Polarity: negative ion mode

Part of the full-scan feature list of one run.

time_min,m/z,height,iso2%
14.83,421.232,1.2e1,-
14.84,112.987,1.7e1,-
14.84,125.928,1.5e1,-
14.85,249.144,8.1e0,-
14.86,485.284,4.8e1,-
14.86,465.338,3.4e1,-
14.86,684.507,2.0e1,-
14.86,482.327,1.1e1,-
14.87,234.829,1.4e1,-
14.88,114.933,1.8e1,-
14.88,113.927,1.4e1,-
14.89,174.828,3.9e1,-
14.89,117.926,3.7e1,-
14.89,443.288,1.1e1,-
14.89,777.473,9.2e0,-
14.91,118.902,2.0e1,-
14.91,112.983,1.9e1,-
14.91,518.983,9.4e0,-
14.92,451.320,2.4e1,-
14.92,713.167,1.4e1,-
14.92,641.437,9.1e0,-
14.92,904.677,1.1e1,-
14.93,465.343,3.5e1,-
14.93,494.105,2.2e1,-
14.93,120.900,1.2e1,-
14.94,102.936,1.5e1,-
14.94,144.923,1.1e1,-
14.95,451.343,2.6e1,-
14.95,480.346,5.1e0,-
14.96,479.356,2.1e1,-
14.97,263.166,5.1e1,-
14.98,485.293,5.5e1,-
14.98,136.873,3.0e1,-
14.98,888.693,2.7e1,-
14.98,684.508,1.8e1,-
14.98,101.930,1.5e1,-
14.98,160.840,2.3e1,-
14.98,249.148,9.1e0,-
14.99,174.831,5.0e1,-
14.99,264.176,1.4e1,-
15.00,195.816,2.3e1,-
15.00,160.845,1.9e1,-
15.00,180.861,1.7e1,-
15.00,318.734,1.5e1,-
15.00,482.334,1.1e1,-
15.01,669.496,3.9e1,-
15.01,178.864,1.4e1,-
15.02,293.180,3.8e1,-
15.02,197.811,3.1e1,-
15.02,486.287,1.6e1,-
15.02,725.482,9.1e0,-
15.03,714.511,1.9e1,-
15.03,216.854,2.1e1,-
15.03,184.862,1.2e1,-
15.04,101.932,2.0e1,-
15.05,200.854,3.2e1,-
15.05,599.433,1.6e1,-
15.06,703.513,1.5e1,-
15.07,888.694,3.7e1,-
15.07,162.840,2.6e1,-
15.07,199.810,2.0e1,-
15.08,125.928,2.6e1,-
15.09,210.826,2.0e1,-
15.09,701.505,1.5e1,-
15.09,135.898,1.4e1,-
15.09,642.407,1.1e1,-
15.09,153.872,1.1e1,-
15.09,670.491,2.5e1,-
15.10,494.099,2.7e1,-
15.10,711.508,2.4e1,-
15.10,162.837,2.2e1,-
15.10,138.874,2.1e1,-
15.10,214.823,1.6e1,-
15.11,915.689,2.0e1,-
15.12,883.661,1.6e1,-
15.13,195.809,2.0e1,-
15.13,184.861,1.3e1,-
15.14,208.827,3.1e1,-
15.14,572.421,1.8e1,-
15.14,917.680,1.4e1,-
15.15,176.826,1.5e1,-
15.15,689.507,7.1e0,-
15.16,485.286,5.5e1,-
15.18,457.308,1.7e1,-
15.18,318.752,1.6e1,-
15.20,325.184,3.7e1,-
15.20,641.420,3.2e1,-
15.20,153.869,1.1e1,-
15.20,293.181,3.9e1,-
15.20,174.864,1.8e1,-
15.21,352.284,1.3e1,-
15.22,683.517,4.7e1,-
15.22,174.829,4.6e1,-
15.22,200.857,4.4e1,-
15.22,396.266,3.6e1,-
15.22,308.742,2.0e1,-
15.23,114.933,2.7e1,-
15.25,120.896,1.5e1,-
15.25,495.331,2.4e1,-
15.25,883.662,1.6e1,-
15.26,216.851,2.6e1,-
15.26,210.821,2.0e1,-
15.26,264.158,1.5e1,-
15.26,218.824,1.5e1,-
15.27,465.342,3.4e1,-
15.27,883.700,1.5e1,-
15.27,845.617,1.1e1,-
15.27,561.439,1.1e1,-
15.27,274.774,1.0e1,-
15.28,903.677,4.9e1,-
15.28,492.112,3.8e1,-
15.29,915.700,3.3e1,-
15.29,136.891,3.1e1,-
15.29,572.428,2.5e1,-
15.29,425.283,1.8e1,-
15.29,277.150,1.3e1,-
15.29,123.904,8.1e0,-
15.30,406.271,4.2e1,-
15.30,208.827,2.5e1,-
15.30,113.926,2.1e1,-
15.30,466.342,1.3e1,-
15.30,443.303,1.2e1,-
15.31,888.695,4.8e1,-
15.31,803.546,1.5e1,-
15.31,164.836,1.3e1,-
15.31,457.317,3.4e1,-
15.31,325.187,3.2e1,-
15.32,183.858,1.3e1,-
15.33,492.102,4.5e1,-
15.33,216.847,2.9e1,-
15.33,160.846,2.6e1,-
15.33,904.676,2.4e1,-
15.33,272.792,1.3e1,-
15.34,118.927,1.9e1,-
15.35,216.856,2.9e1,-
15.35,713.168,2.3e1,-
15.35,199.806,2.1e1,-
15.35,118.910,1.7e1,-
15.35,686.517,1.1e1,-
15.36,916.693,2.5e1,-
15.36,697.484,2.7e1,-
15.36,411.250,1.2e1,-
15.37,199.854,4.8e1,-
15.37,494.111,4.5e1,-
15.37,135.899,1.4e1,-
15.38,465.345,4.2e1,-
15.38,457.314,4.1e1,-
15.38,114.937,3.1e1,-
15.38,367.223,2.6e1,-
15.39,683.502,5.3e1,-
15.39,669.502,4.4e1,-
15.39,628.440,3.3e1,-
15.39,208.824,2.7e1,-
15.39,917.706,2.3e1,-
15.39,113.930,1.9e1,-
15.39,466.332,1.8e1,-
15.40,492.102,5.2e1,-
15.40,310.741,1.7e1,-
15.40,709.558,1.7e1,-
15.40,1001.249,1.7e1,-
15.40,426.272,1.3e1,-
15.41,496.110,1.9e1,-
15.42,101.928,2.4e1,-
15.42,437.344,2.1e1,-
15.42,667.524,1.8e1,-
15.42,916.700,3.1e1,-
15.42,144.922,2.1e1,-
15.43,197.808,4.6e1,-
15.43,135.895,1.3e1,-
15.44,903.689,5.7e1,-
15.45,125.930,3.3e1,-
15.45,714.185,1.6e1,-
15.45,306.758,1.5e1,-
15.46,113.925,2.0e1,-
15.46,846.627,1.6e1,-
15.47,697.496,4.6e1,-
15.47,200.851,4.5e1,-
15.47,495.100,2.0e1,-
15.47,486.291,1.8e1,-
15.47,407.271,1.7e1,-
15.47,184.869,1.3e1,-
15.47,479.367,4.5e1,-
15.47,572.425,3.4e1,-
15.47,495.329,3.0e1,-
15.47,713.172,2.3e1,-
15.48,465.337,5.3e1,-
15.49,114.936,3.1e1,-
15.49,916.708,3.1e1,-
15.49,208.823,2.4e1,-
15.49,264.165,1.9e1,-
15.50,160.841,3.5e1,-
15.50,219.846,2.8e1,-
15.50,629.443,2.4e1,-
15.51,929.698,2.6e1,-
15.51,845.610,2.3e1,-
15.51,135.892,1.7e1,-
15.51,153.873,1.6e1,-
15.51,712.527,1.5e1,-
15.52,485.288,5.2e1,-
15.52,325.184,3.2e1,-
15.52,493.111,2.6e1,-
15.52,527.424,1.7e1,-
15.53,483.335,3.1e1,-
15.53,201.856,1.4e1,-
15.53,670.531,1.4e1,-
15.56,917.683,2.8e1,-
15.56,174.829,2.7e1,-
15.56,210.821,2.0e1,-
15.56,931.673,1.5e1,-
15.57,628.445,5.1e1,-
15.57,451.336,5.0e1,-
15.57,496.104,2.9e1,-
15.57,234.819,2.1e1,-
15.58,485.274,4.7e1,-
15.58,832.611,2.5e1,-
15.58,407.273,2.4e1,-
15.58,701.494,1.5e1,-
15.58,168.839,5.1e1,-
15.58,127.873,1.3e1,-
15.59,831.619,2.8e1,-
15.59,667.510,2.7e1,-
15.60,904.681,3.6e1,-
15.60,599.432,2.2e1,-
15.61,1064.797,1.3e1,-
15.61,900.683,1.1e1,-
15.62,136.891,4.4e1,-
15.62,883.664,3.0e1,-
15.63,199.852,5.6e1,-
15.63,465.340,5.3e1,-
15.63,496.109,3.1e1,-
15.63,495.099,2.7e1,-
15.64,684.516,3.5e1,-
15.64,144.919,2.2e1,-
15.64,321.217,2.1e1,-
15.64,669.493,4.8e1,-
15.64,904.701,4.1e1,-
15.64,325.187,3.1e1,-
15.64,845.620,3.0e1,-
15.64,208.826,2.4e1,-
15.64,234.821,2.0e1,-
15.64,135.900,1.7e1,-
15.65,916.700,3.6e1,-
15.65,859.626,1.6e1,-
15.66,170.832,5.4e1,-
15.66,467.326,4.4e1,-
15.66,713.187,3.0e1,-
15.66,395.256,2.7e1,-
15.66,486.275,1.6e1,-
15.67,236.811,9.1e0,-
15.68,406.264,5.0e1,-
15.68,221.844,1.7e1,-
15.68,641.426,1.7e1,-
15.69,667.499,2.4e1,-
15.69,164.835,2.4e1,-
15.69,899.665,2.2e1,-
15.69,135.895,1.7e1,-
15.69,132.866,1.4e1,-
15.69,497.354,1.3e1,-
15.70,136.893,4.5e1,-
15.70,249.152,1.6e1,-
15.72,219.843,2.9e1,-
15.72,468.327,2.0e1,-
15.72,141.868,1.3e1,-
15.72,565.439,1.2e1,-
15.73,684.521,4.2e1,-
15.73,483.350,1.4e1,-
15.74,208.829,2.1e1,-
15.75,918.702,2.0e1,-
15.75,118.900,1.5e1,-
15.75,170.835,4.3e1,-
15.75,669.512,4.3e1,-
15.75,349.241,1.8e1,-
15.75,779.638,1.7e1,-
15.75,597.425,1.4e1,-
15.75,714.184,1.2e1,-
15.76,495.111,3.3e1,-
15.78,509.329,5.1e1,-
15.78,927.710,2.1e1,-
15.78,208.823,2.0e1,-
15.78,458.130,1.1e1,-
15.79,172.831,3.7e1,-
15.79,885.671,3.4e1,-
15.79,925.209,3.0e1,-
15.79,713.175,2.9e1,-
15.79,114.936,2.3e1,-
15.79,561.457,1.1e1,-
15.80,904.677,5.4e1,-
15.80,572.434,4.5e1,-
15.80,437.338,4.1e1,-
15.80,655.522,3.1e1,-
15.80,671.527,2.3e1,-
15.80,681.524,2.2e1,-
15.80,406.268,5.2e1,-
15.80,479.358,3.0e1,-
15.80,395.257,2.4e1,-
15.80,810.414,1.5e1,-
15.80,308.746,1.3e1,-
15.81,613.403,4.6e1,-
15.81,357.154,2.3e1,-
15.82,221.840,2.7e1,-
15.83,845.618,5.3e1,-
15.83,917.684,4.3e1,-
15.83,831.629,4.2e1,-
15.83,1028.552,2.9e1,-
15.83,168.841,2.9e1,-
15.83,899.682,2.9e1,-
15.83,523.348,2.4e1,-
15.83,700.483,2.2e1,-
15.83,911.664,1.5e1,-
15.83,806.622,1.5e1,-
15.83,210.823,1.3e1,-
15.84,221.837,3.6e1,-
15.84,670.503,3.1e1,-
15.84,410.271,3.0e1,-
15.84,925.224,2.7e1,-
15.84,144.922,2.0e1,-
15.84,886.663,2.0e1,-
15.85,699.504,4.2e1,-
15.85,325.187,1.7e1,-
15.85,217.851,9.1e0,-
15.86,155.867,1.6e1,-
15.86,957.617,1.3e1,-
15.87,686.500,3.3e1,-
15.87,125.876,1.6e1,-
15.88,883.657,4.1e1,-
15.89,884.671,3.0e1,-
15.89,832.624,2.8e1,-
15.89,321.220,2.0e1,-
15.90,153.868,2.5e1,-
15.91,293.178,3.8e1,-
15.91,113.927,2.8e1,-
15.91,1063.787,2.8e1,-
15.91,118.928,2.1e1,-
15.91,127.873,1.9e1,-
15.91,264.169,1.9e1,-
15.91,249.153,1.2e1,-
15.91,170.833,3.3e1,-
15.91,132.869,2.5e1,-
15.91,930.655,2.3e1,-
15.91,483.333,2.0e1,-
15.92,153.872,2.7e1,-
15.92,1012.536,2.1e1,-
15.92,833.653,1.4e1,-
15.93,630.138,1.3e1,-
15.93,524.350,1.2e1,-
15.94,608.194,2.1e1,-
15.94,141.868,1.2e1,-
15.94,507.343,1.1e1,-
15.95,697.502,4.6e1,-
15.95,700.507,2.6e1,-
15.95,713.182,2.4e1,-
15.95,817.617,1.8e1,-
15.95,123.904,1.6e1,-
15.96,592.194,1.9e1,-
15.96,933.682,1.6e1,-
15.96,125.928,3.0e1,-
15.96,925.694,2.2e1,-
15.96,216.850,2.2e1,-
15.96,155.871,1.5e1,-
15.97,407.265,3.6e1,-
15.97,782.392,2.6e1,-
15.97,931.678,2.4e1,-
15.98,523.337,2.9e1,-
15.98,170.831,2.6e1,-
15.98,780.387,2.1e1,-
15.99,113.928,3.2e1,-
15.99,919.697,1.9e1,-
15.99,349.239,1.6e1,-
15.99,926.245,1.3e1,-
16.00,889.691,4.3e1,-
16.00,144.923,2.6e1,-
16.00,114.937,2.1e1,-
16.00,132.872,2.0e1,-
16.00,151.879,1.1e1,-
16.00,198.859,1.0e1,-
16.01,699.513,3.9e1,-
16.01,1028.555,3.6e1,-
16.01,201.845,2.4e1,-
16.02,789.575,1.7e1,-
16.02,1014.570,1.6e1,-
16.02,153.866,2.4e1,-
16.02,781.367,2.3e1,-
16.03,117.925,5.3e1,-
16.03,221.836,4.1e1,-
16.03,886.669,3.3e1,-
16.04,670.513,4.1e1,-
16.04,1063.764,3.0e1,-
16.04,144.925,2.3e1,-
16.04,667.514,2.3e1,-
16.04,923.649,2.2e1,-
16.05,136.891,5.7e1,-
16.05,831.619,4.8e1,-
16.05,437.335,4.7e1,-
16.05,929.690,4.4e1,-
16.05,641.447,3.9e1,-
16.05,1029.534,2.4e1,-
16.05,881.641,2.4e1,-
16.05,817.613,1.7e1,-
16.06,904.690,5.4e1,-
16.06,499.375,1.9e1,-
